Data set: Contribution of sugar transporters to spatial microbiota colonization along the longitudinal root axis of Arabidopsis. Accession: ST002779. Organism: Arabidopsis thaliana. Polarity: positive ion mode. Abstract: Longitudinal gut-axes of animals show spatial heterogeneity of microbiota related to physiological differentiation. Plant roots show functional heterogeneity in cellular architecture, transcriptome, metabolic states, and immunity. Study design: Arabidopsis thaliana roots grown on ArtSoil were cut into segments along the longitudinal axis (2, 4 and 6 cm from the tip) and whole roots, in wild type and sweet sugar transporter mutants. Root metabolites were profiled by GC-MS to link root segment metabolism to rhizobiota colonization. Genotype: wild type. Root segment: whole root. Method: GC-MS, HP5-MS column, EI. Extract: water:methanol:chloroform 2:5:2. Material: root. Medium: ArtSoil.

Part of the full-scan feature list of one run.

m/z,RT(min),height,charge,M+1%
131.048,9.38,9.9e3,-,-
81.068,9.38,6.8e3,-,-
132.057,9.38,3.2e3,-,-
109.100,9.39,2.1e4,-,-
129.125,9.39,2.0e4,1,11
111.115,9.39,1.7e4,1,11
72.055,9.39,1.6e4,-,-
71.048,9.39,9.9e3,-,-
83.083,9.39,7.8e3,-,-
67.053,9.39,6.8e3,1,11
71.083,9.39,5.3e3,-,-
113.094,9.39,5.2e3,-,-
110.106,9.39,4.4e3,-,-
84.091,9.39,4.4e3,-,-
85.099,9.39,3.2e3,-,-
95.084,9.39,6.4e3,-,-
82.076,9.39,3.5e3,-,-
83.059,9.40,3.5e3,-,-
87.043,9.42,5.9e3,-,-
241.079,9.42,5.0e3,1,24
207.030,9.43,7.5e3,1,24
343.014,9.43,3.3e3,1,29
66.020,9.46,5.2e3,-,-
132.081,9.48,2.0e4,-,-
88.056,9.48,5.5e3,-,-
144.048,9.48,5.3e3,-,-
86.041,9.48,4.8e3,-,-
217.084,9.48,4.8e3,-,-
115.001,9.48,3.3e3,-,-
189.085,9.48,2.4e4,-,-
306.133,9.48,2.4e4,1,26
216.084,9.48,1.8e4,-,-
149.053,9.48,1.7e4,-,-
133.038,9.48,1.5e4,-,-
131.034,9.48,1.4e4,-,-
117.040,9.48,1.2e4,-,-
114.072,9.48,1.1e4,-,-
190.086,9.48,1.0e4,-,-
100.019,9.48,9.7e3,-,-
132.030,9.48,9.5e3,-,-
163.095,9.48,8.2e3,1,18
221.092,9.48,6.9e3,-,-
207.119,9.48,6.0e3,-,-
103.018,9.48,4.9e3,-,-
61.011,9.48,4.7e3,-,-
89.041,9.48,4.0e3,-,-
103.053,9.48,3.9e3,-,-
118.045,9.48,3.8e3,-,-
174.059,9.48,3.3e3,-,-
72.038,9.48,4.2e3,-,-
156.118,9.52,1.5e4,1,14
221.081,9.52,4.3e3,-,-
141.082,9.59,2.4e4,1,11
131.035,9.61,3.6e3,-,-
240.082,9.67,3.1e3,-,-
240.084,9.68,4.1e3,-,-
281.047,9.69,3.5e3,1,26
117.071,9.69,1.0e4,-,-
306.145,9.69,8.6e3,1,30
221.081,9.69,6.5e3,-,-
143.085,9.69,3.8e3,-,-
234.110,9.69,3.7e3,1,20
233.135,9.69,3.1e3,-,-
86.041,9.77,1.5e4,-,-
114.071,9.77,5.5e3,-,-
87.055,9.77,3.6e3,-,-
61.011,9.77,3.4e3,-,-
128.087,9.78,2.7e4,-,-
100.056,9.78,2.3e4,-,-
202.104,9.78,2.1e4,-,-
129.062,9.78,1.9e4,-,-
293.149,9.78,1.8e4,-,-
130.066,9.78,1.8e4,-,-
203.086,9.78,1.5e4,-,-
221.104,9.78,1.5e4,-,-
131.045,9.78,1.3e4,-,-
320.148,9.78,1.3e4,1,27
149.052,9.78,1.2e4,-,-
132.033,9.78,1.2e4,-,-
133.039,9.78,1.1e4,-,-
294.149,9.78,6.7e3,-,-
204.090,9.78,5.7e3,-,-
230.100,9.78,5.6e3,-,-
72.037,9.78,4.7e3,-,-
159.086,9.78,4.1e3,-,-
191.089,9.78,4.1e3,-,-
146.093,9.78,3.5e3,-,-
85.099,9.78,5.6e3,-,-
71.084,9.78,8.3e3,1,10
142.102,9.80,4.1e3,-,-
174.092,9.82,5.4e3,-,-
132.081,9.82,3.1e3,-,-
261.094,9.87,3.5e3,-,-
191.089,9.87,2.9e4,1,20
149.052,9.87,1.1e4,-,-
157.102,9.87,6.8e3,-,-
147.172,9.87,3.9e3,-,-
129.069,9.87,3.8e3,-,-
444.134,9.87,3.8e3,-,-
155.086,9.87,3.2e3,1,15
281.048,9.87,2.0e4,1,28
266.996,9.87,1.4e4,1,24
355.066,9.87,1.2e4,1,40
443.134,9.87,7.0e3,-,-
444.139,9.87,3.5e3,-,-
154.103,9.94,4.1e3,1,18
103.055,10.02,5.8e3,-,-
219.120,10.02,3.4e3,-,-
236.103,10.05,9.0e3,1,17
235.096,10.05,8.8e3,-,-
293.125,10.05,3.8e3,1,14
136.035,10.05,3.7e3,-,-
166.101,10.05,3.1e3,-,-
373.084,10.08,1.8e4,1,35
299.065,10.08,3.1e3,1,25
234.094,10.09,8.3e3,-,-
61.010,10.09,5.5e3,1,9
117.085,10.09,4.4e3,-,-
116.087,10.09,2.7e4,-,-
117.034,10.09,1.6e4,-,-
245.063,10.09,1.2e4,-,-
74.046,10.09,1.2e4,-,-
100.056,10.09,5.7e3,-,-
144.046,10.09,5.3e3,-,-
70.027,10.09,4.0e3,-,-
220.079,10.09,3.3e3,-,-
202.068,10.09,3.2e3,-,-
159.068,10.10,3.2e3,-,-
241.044,10.14,3.8e3,1,17
210.998,10.14,5.6e3,1,17
110.019,10.14,4.2e3,-,-
228.062,10.15,1.1e4,1,16
217.103,10.15,3.8e3,-,-
248.128,10.16,1.3e4,1,28
174.110,10.16,1.0e4,1,18
290.137,10.16,4.4e3,-,-
131.036,10.17,3.2e3,-,-
69.029,10.26,3.3e3,-,-
131.034,10.27,3.1e3,-,-
218.135,10.27,5.4e3,1,20
243.083,10.33,1.1e4,1,23
229.158,10.39,5.5e3,-,-
117.035,10.39,6.5e3,-,-
218.135,10.41,3.2e3,-,-
252.060,10.46,7.6e3,-,-
211.032,10.46,3.3e3,1,16
131.033,10.47,3.1e3,-,-
281.047,10.56,4.0e3,1,30
255.083,10.59,5.9e3,-,-
71.072,10.60,2.5e4,-,-
72.079,10.60,2.1e4,-,-
139.066,10.65,1.3e4,1,13
229.114,10.65,5.4e3,1,22
210.997,10.66,5.1e3,1,16
179.061,10.67,4.1e3,-,-
419.027,10.77,1.0e4,1,21
330.957,10.77,7.8e3,-,-
312.952,10.77,5.9e3,-,-
344.994,10.77,5.3e3,-,-
192.999,10.77,3.5e3,1,18
207.030,10.77,2.3e4,1,24
265.015,10.77,2.2e4,1,28
248.984,10.77,2.1e4,1,27
222.082,10.77,1.9e4,-,-
299.057,10.77,1.4e4,1,34
487.068,10.77,1.1e4,1,51
191.002,10.77,1.1e4,-,-
223.079,10.77,1.1e4,1,18
285.043,10.77,1.0e4,1,18
310.965,10.77,7.0e3,1,35
368.953,10.77,6.2e3,-,-
70.065,10.77,6.1e3,-,-
205.044,10.77,6.1e3,-,-
98.058,10.77,5.6e3,-,-
294.936,10.77,5.5e3,-,-
296.924,10.77,5.0e3,-,-
322.999,10.77,5.0e3,-,-
508.093,10.77,4.0e3,1,42
200.070,10.77,3.5e3,-,-
117.018,10.78,8.8e3,-,-
189.019,10.78,3.8e3,-,-
145.083,10.78,3.4e3,-,-
150.049,10.80,3.1e4,-,-
151.032,10.80,2.7e4,-,-
177.045,10.80,2.5e4,-,-
134.012,10.80,2.4e4,-,-
134.043,10.80,2.2e4,-,-
117.027,10.80,1.7e4,1,15
193.086,10.80,1.5e4,1,14
61.011,10.80,1.5e4,-,-
115.001,10.80,1.3e4,-,-
205.048,10.80,7.7e3,-,-
119.031,10.80,6.9e3,-,-
103.023,10.80,6.6e3,-,-
291.111,10.80,6.3e3,-,-
163.092,10.80,5.7e3,-,-
60.030,10.80,5.0e3,-,-
152.030,10.80,4.1e3,-,-
105.015,10.80,3.9e3,-,-
178.045,10.80,3.7e3,-,-
116.020,10.80,3.7e3,-,-
231.082,10.80,3.5e3,-,-
246.200,10.80,3.2e3,-,-
72.037,10.80,2.6e4,-,-
129.035,10.80,1.8e4,-,-
203.052,10.80,1.7e4,-,-
116.062,10.80,1.5e4,-,-
260.085,10.80,1.4e4,1,27
76.027,10.80,1.2e4,-,-
118.996,10.80,7.6e3,-,-
99.021,10.80,7.6e3,-,-
350.133,10.80,7.0e3,-,-
91.055,10.80,6.6e3,-,-
70.022,10.80,6.3e3,-,-
204.089,10.80,6.2e3,-,-
173.038,10.80,6.1e3,1,20
71.028,10.80,5.3e3,-,-
85.044,10.80,4.7e3,-,-
157.051,10.80,4.2e3,-,-
185.044,10.80,3.4e3,-,-
259.078,10.80,3.2e3,-,-
130.063,10.81,4.0e3,-,-
83.059,10.82,3.7e3,-,-
84.043,10.83,2.6e4,-,-
158.062,10.83,4.3e3,-,-
97.099,10.85,4.2e3,-,-
141.063,10.86,6.3e3,1,14
130.060,10.89,6.0e3,-,-
89.040,10.89,3.6e3,1,12
86.040,10.89,1.2e4,1,12
200.125,10.89,9.6e3,1,23
128.085,10.89,7.6e3,-,-
114.072,10.89,3.3e3,-,-
102.070,10.89,3.3e3,-,-
112.055,10.89,3.1e3,-,-
100.055,10.90,1.6e4,-,-
73.123,10.90,3.9e3,-,-
101.047,10.90,3.6e3,-,-
243.093,10.90,9.6e3,1,25
117.069,10.90,8.9e3,-,-
128.050,10.90,7.5e3,-,-
115.078,10.90,6.3e3,-,-
111.042,10.90,6.5e3,-,-
141.070,10.90,6.1e3,-,-
83.055,10.90,6.1e3,-,-
116.063,10.90,5.9e3,-,-
185.063,10.90,3.8e3,-,-
172.090,10.90,3.4e3,-,-
227.135,10.92,5.4e3,1,22
221.080,10.94,4.2e3,-,-
87.054,10.95,3.2e3,-,-
154.102,10.96,4.5e3,-,-
130.066,10.97,4.0e3,-,-
117.035,10.98,9.2e3,-,-
245.152,10.98,8.9e3,1,21
69.068,10.98,7.9e3,-,-
139.110,10.98,7.7e3,1,13
216.150,10.98,5.9e3,-,-
125.094,10.98,3.8e3,-,-
155.104,10.98,2.7e4,1,11
143.051,10.98,2.5e4,1,15
83.083,10.98,2.4e4,1,9
97.099,10.98,2.3e4,1,9
69.031,10.98,1.0e4,-,-
127.109,10.98,1.0e4,-,-
215.143,10.98,7.4e3,-,-
111.114,10.98,6.0e3,1,11
213.127,10.98,5.1e3,1,22
129.036,10.98,4.4e3,-,-
231.136,10.98,4.3e3,-,-
109.099,10.99,4.0e3,1,14
244.127,11.01,8.8e3,-,-
174.110,11.02,5.4e3,1,21
204.096,11.05,4.5e3,-,-
103.055,11.05,3.8e3,-,-
217.104,11.05,1.8e4,1,22
205.103,11.05,5.3e3,-,-
189.075,11.05,3.8e3,-,-
117.036,11.05,4.5e3,-,-
207.030,11.05,3.2e3,-,-
221.081,11.06,4.8e3,1,24
176.089,11.10,1.4e4,1,16
128.086,11.10,1.0e4,-,-
348.154,11.10,4.7e3,-,-
160.076,11.12,1.5e4,-,-
130.035,11.12,1.4e4,-,-
204.089,11.12,8.9e3,-,-
349.151,11.12,8.1e3,1,26
116.086,11.12,6.2e3,-,-
307.132,11.12,5.1e3,-,-
117.034,11.12,2.4e4,1,12
306.132,11.12,2.1e4,1,26
163.094,11.12,1.9e4,1,20
216.083,11.12,1.9e4,-,-
70.026,11.12,1.0e4,-,-
189.126,11.12,1.0e4,-,-
334.127,11.12,1.0e4,1,31
292.117,11.12,1.0e4,-,-
174.074,11.12,1.0e4,-,-
142.065,11.12,8.1e3,-,-
134.042,11.12,7.3e3,-,-
172.092,11.12,7.0e3,-,-
245.066,11.12,7.0e3,-,-
190.119,11.12,5.5e3,-,-
221.084,11.12,5.3e3,-,-
244.081,11.12,5.1e3,-,-
103.018,11.12,4.9e3,-,-
205.101,11.12,4.5e3,-,-
119.026,11.12,3.3e3,-,-
132.031,11.13,9.3e3,-,-
150.050,11.13,5.4e3,-,-
115.002,11.13,4.3e3,-,-
151.039,11.13,3.5e3,-,-
71.030,11.13,3.2e3,-,-
131.034,11.13,2.2e4,-,-
72.038,11.13,1.1e4,-,-
99.029,11.13,3.3e3,-,-
214.068,11.13,2.2e4,-,-
112.056,11.13,1.1e4,-,-
155.075,11.13,5.7e3,-,-
86.050,11.13,5.0e3,-,-
140.051,11.14,2.6e4,-,-
121.535,11.14,1.2e4,-,-
154.066,11.14,9.8e3,-,-
66.022,11.14,6.9e3,-,-
107.538,11.14,5.4e3,-,-
114.038,11.14,5.3e3,-,-
141.055,11.14,5.2e3,-,-
93.540,11.14,5.1e3,-,-
273.117,11.14,4.8e3,1,26
228.119,11.14,4.3e3,-,-
237.112,11.14,7.3e3,1,28
80.047,11.14,5.5e3,-,-
67.049,11.14,4.1e3,-,-
97.086,11.14,3.7e3,-,-
222.084,11.14,3.6e3,-,-
96.079,11.15,2.7e4,-,-
61.010,11.15,2.4e4,1,9
82.064,11.15,8.1e3,-,-
110.094,11.15,4.4e3,-,-
283.149,11.15,4.2e3,1,30
69.064,11.15,3.6e3,-,-
83.066,11.15,3.6e3,-,-
171.104,11.15,3.1e3,-,-
94.063,11.15,6.1e3,-,-
81.067,11.15,3.1e3,-,-
117.037,11.16,4.5e3,-,-
276.104,11.16,2.6e4,1,20
186.056,11.16,2.5e4,1,13
76.026,11.16,1.2e4,-,-
173.084,11.16,1.0e4,-,-
130.058,11.16,1.0e4,-,-
129.067,11.16,6.4e3,-,-
201.078,11.16,5.6e3,-,-
145.088,11.16,4.6e3,-,-
146.066,11.16,4.2e3,-,-
103.018,11.16,3.2e3,-,-
248.110,11.16,8.2e3,1,23
116.041,11.16,3.4e3,-,-
140.084,11.19,4.4e3,-,-
100.056,11.20,2.4e4,-,-
246.130,11.20,2.3e4,1,24
149.053,11.20,2.2e4,-,-
142.066,11.20,1.8e4,-,-
143.052,11.20,1.7e4,-,-
172.095,11.20,1.5e4,-,-
133.045,11.20,1.3e4,-,-
130.053,11.20,1.3e4,-,-
73.123,11.20,1.2e4,-,-
131.040,11.20,1.1e4,-,-
214.100,11.20,6.9e3,-,-
232.115,11.20,4.9e3,-,-
144.060,11.20,4.9e3,-,-
117.049,11.20,4.8e3,-,-
68.049,11.20,4.6e3,-,-
177.108,11.20,4.3e3,-,-
114.071,11.20,3.9e3,-,-
219.101,11.20,3.7e3,-,-
102.069,11.20,3.5e3,-,-
173.094,11.20,3.4e3,-,-
132.041,11.20,3.2e3,-,-
128.086,11.20,3.2e3,-,-
146.079,11.20,6.0e3,-,-
69.029,11.20,3.3e3,-,-
116.040,11.20,3.2e3,-,-
221.085,11.20,3.1e3,1,18
299.067,11.23,6.4e3,1,26
252.073,11.25,9.9e3,-,-
174.097,11.25,3.2e3,-,-
97.099,11.26,1.2e4,1,10
117.035,11.26,8.8e3,1,14
157.069,11.26,8.0e3,-,-
109.099,11.26,4.8e3,1,15
213.127,11.26,4.5e3,1,23
111.115,11.26,3.6e3,1,12
211.048,11.26,3.2e3,-,-
173.095,11.26,1.2e4,-,-
143.050,11.26,5.1e3,-,-
69.068,11.26,4.7e3,-,-
229.158,11.26,4.7e3,-,-
